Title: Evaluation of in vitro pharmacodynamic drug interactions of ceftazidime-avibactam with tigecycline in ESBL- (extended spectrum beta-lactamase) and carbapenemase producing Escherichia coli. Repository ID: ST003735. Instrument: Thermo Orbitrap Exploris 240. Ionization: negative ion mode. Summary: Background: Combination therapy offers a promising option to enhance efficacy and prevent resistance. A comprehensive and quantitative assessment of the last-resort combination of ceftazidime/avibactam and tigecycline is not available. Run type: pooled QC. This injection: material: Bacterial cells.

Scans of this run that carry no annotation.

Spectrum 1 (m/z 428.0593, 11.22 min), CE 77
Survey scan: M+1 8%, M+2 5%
346.0554[0.28], 134.0471[0.20], 96.9698[0.12], 78.9591[1.00]

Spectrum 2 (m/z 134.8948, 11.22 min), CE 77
134.8949[1.00], 118.9008[0.01], 99.9259[0.12], 59.0360[0.01]

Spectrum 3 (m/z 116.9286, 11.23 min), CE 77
116.9287[1.00], 109.5463[0.02], 107.2436[0.02], 99.9259[0.29], 99.3694[0.02], 73.0294[0.06], 70.7223[0.02], 63.5291[0.02], 63.4392[0.02], 56.3152[0.02], 54.7895[0.02]

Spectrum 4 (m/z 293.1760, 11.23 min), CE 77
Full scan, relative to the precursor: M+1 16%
236.1058[0.51], 221.1546[1.00], 220.1463[0.45], 91.0841[0.08]

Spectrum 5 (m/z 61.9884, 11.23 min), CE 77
61.9884[1.00], 45.9935[0.08]

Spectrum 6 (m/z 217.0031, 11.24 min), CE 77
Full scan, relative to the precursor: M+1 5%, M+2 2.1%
217.0032[0.07], 178.2268[0.03], 174.9928[0.28], 59.0139[1.00]

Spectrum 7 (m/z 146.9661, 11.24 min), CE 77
114.0516[0.03], 61.9884[1.00], 55.8710[0.04], 47.8636[0.04], 45.8954[0.04]

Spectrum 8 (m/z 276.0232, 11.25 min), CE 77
229.0152[0.39], 226.9999[0.30], 185.0253[0.39], 171.0088[1.00], 168.9934[0.71], 161.8131[0.29], 98.0634[0.38], 62.9807[0.23]

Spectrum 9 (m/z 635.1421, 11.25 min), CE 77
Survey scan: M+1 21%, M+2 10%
328.0587[1.00], 294.0705[0.15], 250.0829[0.11], 238.0816[0.20], 221.0556[0.10], 207.0383[0.08], 181.0597[0.20], 150.0178[0.13], 128.1505[0.06], 128.0363[0.07], 69.0813[0.07], 68.9354[0.06]

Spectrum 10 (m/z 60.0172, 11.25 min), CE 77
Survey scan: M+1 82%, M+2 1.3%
60.0173[1.00]

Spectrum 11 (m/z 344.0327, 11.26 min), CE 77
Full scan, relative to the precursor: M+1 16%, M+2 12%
310.0449[0.39], 254.0548[0.47], 223.0129[0.52], 197.0336[0.55], 183.0179[0.38], 165.9913[0.57], 162.9587[0.33], 128.0354[1.00], 61.8907[0.35]

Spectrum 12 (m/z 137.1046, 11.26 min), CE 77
137.1049[1.00], 99.9261[0.51], 80.9650[0.11]

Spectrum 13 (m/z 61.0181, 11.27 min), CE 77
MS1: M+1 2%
61.0182[1.00]

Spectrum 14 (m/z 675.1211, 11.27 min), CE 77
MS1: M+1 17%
527.1004[0.12], 382.4044[0.09], 346.0562[0.11], 328.0583[1.00], 294.0717[0.13], 250.0810[0.13], 238.0818[0.14], 221.0555[0.12], 207.0407[0.12], 181.0593[0.14], 167.0440[0.11], 143.0476[0.12], 96.9701[0.10], 78.9590[0.52]

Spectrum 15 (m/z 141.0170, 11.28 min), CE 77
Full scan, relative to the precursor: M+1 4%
59.0139[1.00]

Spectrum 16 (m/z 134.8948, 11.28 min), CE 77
134.8949[1.00], 99.9259[0.14], 84.0161[0.01]

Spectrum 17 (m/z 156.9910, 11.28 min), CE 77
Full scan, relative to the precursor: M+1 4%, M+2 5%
114.9352[0.07], 59.5521[0.09], 59.0140[1.00], 55.1410[0.08], 45.8371[0.08]

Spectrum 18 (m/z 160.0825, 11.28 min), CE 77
160.0827[1.00], 143.0557[0.56], 117.9296[0.15], 115.0897[0.20], 98.0627[0.82], 86.9912[0.18], 84.0515[0.13], 54.0298[0.13]

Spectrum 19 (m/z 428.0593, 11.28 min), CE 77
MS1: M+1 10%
387.9544[0.07], 346.0567[0.26], 189.8504[0.08], 142.9159[0.07], 141.9094[0.06], 134.0477[0.37], 125.0157[0.06], 96.9695[0.14], 78.9592[1.00]

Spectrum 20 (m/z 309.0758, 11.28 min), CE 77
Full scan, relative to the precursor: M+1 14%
303.3279[0.51], 221.8062[0.54], 180.0685[0.70], 166.9367[0.49], 154.1808[0.50], 144.0503[1.00], 143.0464[0.57], 129.0392[0.61], 128.0365[0.67], 81.1171[0.61], 62.9279[0.49]

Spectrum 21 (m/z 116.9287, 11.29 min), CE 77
116.9287[1.00], 99.9260[0.37], 73.0296[0.06], 71.0501[0.02], 70.9966[0.03]

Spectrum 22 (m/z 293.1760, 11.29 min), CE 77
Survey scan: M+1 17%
236.1058[0.59], 221.1550[1.00], 220.1462[0.50], 104.1303[0.08], 67.0910[0.07]

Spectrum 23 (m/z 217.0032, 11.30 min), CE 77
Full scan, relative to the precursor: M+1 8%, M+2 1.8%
217.0032[0.05], 174.9928[0.28], 164.7664[0.03], 153.5678[0.04], 122.7372[0.03], 122.4377[0.03], 82.7431[0.03], 59.0139[1.00], 55.2507[0.03], 54.2206[0.03]

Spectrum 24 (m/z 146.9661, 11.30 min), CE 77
67.2350[0.03], 61.9885[1.00], 56.1762[0.03], 48.2817[0.03], 43.4009[0.03]

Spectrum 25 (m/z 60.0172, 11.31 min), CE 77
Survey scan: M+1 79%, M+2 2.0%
60.0173[1.00]

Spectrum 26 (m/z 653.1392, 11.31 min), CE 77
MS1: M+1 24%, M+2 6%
391.7081[0.04], 346.0567[0.37], 143.0460[0.05], 134.0473[0.08], 111.9456[0.04], 100.9913[0.04], 96.9698[0.16], 78.9591[1.00]

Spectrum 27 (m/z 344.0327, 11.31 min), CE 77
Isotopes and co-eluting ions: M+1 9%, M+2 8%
310.0460[0.40], 297.0598[0.38], 254.0542[0.39], 237.0286[0.40], 223.7398[0.36], 217.9363[0.42], 197.0341[0.55], 183.0173[0.41], 128.0355[1.00], 77.0220[0.42]

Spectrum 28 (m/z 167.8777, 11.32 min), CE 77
167.8779[1.00], 145.8973[0.10], 95.9039[0.10], 67.3628[0.12], 41.4123[0.11]

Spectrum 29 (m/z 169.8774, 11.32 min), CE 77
169.8767[1.00], 153.0658[0.09], 117.2000[0.07], 116.2914[0.09], 94.5574[0.08], 70.9425[0.08], 40.3850[0.07]

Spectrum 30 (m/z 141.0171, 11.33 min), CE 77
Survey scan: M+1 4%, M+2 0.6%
59.0140[1.00]

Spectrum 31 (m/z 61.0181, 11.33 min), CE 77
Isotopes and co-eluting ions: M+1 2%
61.0182[1.00]

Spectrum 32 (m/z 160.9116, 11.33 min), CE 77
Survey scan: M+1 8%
160.9118[1.00], 98.5509[0.26], 94.6810[0.28], 94.6737[0.25], 46.1013[0.27]

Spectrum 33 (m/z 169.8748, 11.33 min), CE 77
169.8770[1.00], 153.0653[0.08], 139.7939[0.08], 103.4168[0.07], 56.8640[0.08], 55.1854[0.07], 42.6151[0.07]

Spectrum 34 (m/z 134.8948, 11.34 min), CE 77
134.8949[1.00], 122.9401[0.01], 107.9502[0.01], 99.9261[0.11], 64.9560[0.01], 47.9916[0.01]

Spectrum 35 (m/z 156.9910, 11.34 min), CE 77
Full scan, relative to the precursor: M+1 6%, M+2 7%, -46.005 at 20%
137.9988[0.07], 59.0139[1.00], 57.0297[0.06]

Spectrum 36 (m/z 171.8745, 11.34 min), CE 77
171.8744[1.00], 56.2282[0.20]

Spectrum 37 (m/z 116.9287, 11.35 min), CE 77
116.9287[1.00], 99.9260[0.31], 73.0295[0.06], 51.0780[0.02]

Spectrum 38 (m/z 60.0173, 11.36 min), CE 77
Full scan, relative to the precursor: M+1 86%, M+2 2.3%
60.0173[1.00]

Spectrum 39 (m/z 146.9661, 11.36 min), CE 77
61.9885[1.00], 45.9936[0.04]

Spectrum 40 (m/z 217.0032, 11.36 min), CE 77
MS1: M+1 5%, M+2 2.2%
217.0031[0.09], 174.9927[0.28], 59.0139[1.00], 49.0741[0.03]

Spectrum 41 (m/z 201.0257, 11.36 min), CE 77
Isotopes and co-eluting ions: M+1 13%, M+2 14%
201.0264[0.04], 157.0360[0.06], 156.9967[0.05], 108.8906[0.04], 59.0139[1.00]

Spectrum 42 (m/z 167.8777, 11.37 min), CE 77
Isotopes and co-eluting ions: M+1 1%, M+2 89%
167.8781[1.00], 73.1087[0.11], 61.4134[0.12], 53.2949[0.12]

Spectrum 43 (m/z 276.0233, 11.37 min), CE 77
229.0145[0.31], 185.0244[0.29], 171.0094[0.46], 168.9939[1.00]

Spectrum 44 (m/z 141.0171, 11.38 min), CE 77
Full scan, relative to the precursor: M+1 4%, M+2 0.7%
59.0139[1.00]

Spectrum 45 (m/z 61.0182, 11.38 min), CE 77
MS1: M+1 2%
61.0182[1.00], 60.9933[0.01]

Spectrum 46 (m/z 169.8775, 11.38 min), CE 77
169.8770[1.00], 115.2419[0.11], 78.6887[0.11], 49.1204[0.11], 48.8390[0.12], 45.5453[0.11]

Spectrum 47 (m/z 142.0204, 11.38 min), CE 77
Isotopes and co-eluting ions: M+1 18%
99.1373[0.13], 60.0564[0.12], 60.0173[0.79], 59.0138[1.00], 46.0711[0.13]

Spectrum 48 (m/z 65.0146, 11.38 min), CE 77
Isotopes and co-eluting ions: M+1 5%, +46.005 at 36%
65.0147[1.00], 59.7487[0.06]

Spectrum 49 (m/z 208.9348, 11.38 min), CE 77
188.6835[0.84], 66.0970[0.86], 63.7331[1.00], 61.1775[0.81]

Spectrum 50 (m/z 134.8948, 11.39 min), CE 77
134.8949[1.00], 99.9259[0.11], 97.0996[0.01]

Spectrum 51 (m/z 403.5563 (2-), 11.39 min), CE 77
687.2523[0.29], 604.4215[0.28], 584.0338[0.28], 202.0571[0.28], 134.0475[1.00], 105.5902[0.22], 103.9658[0.26]
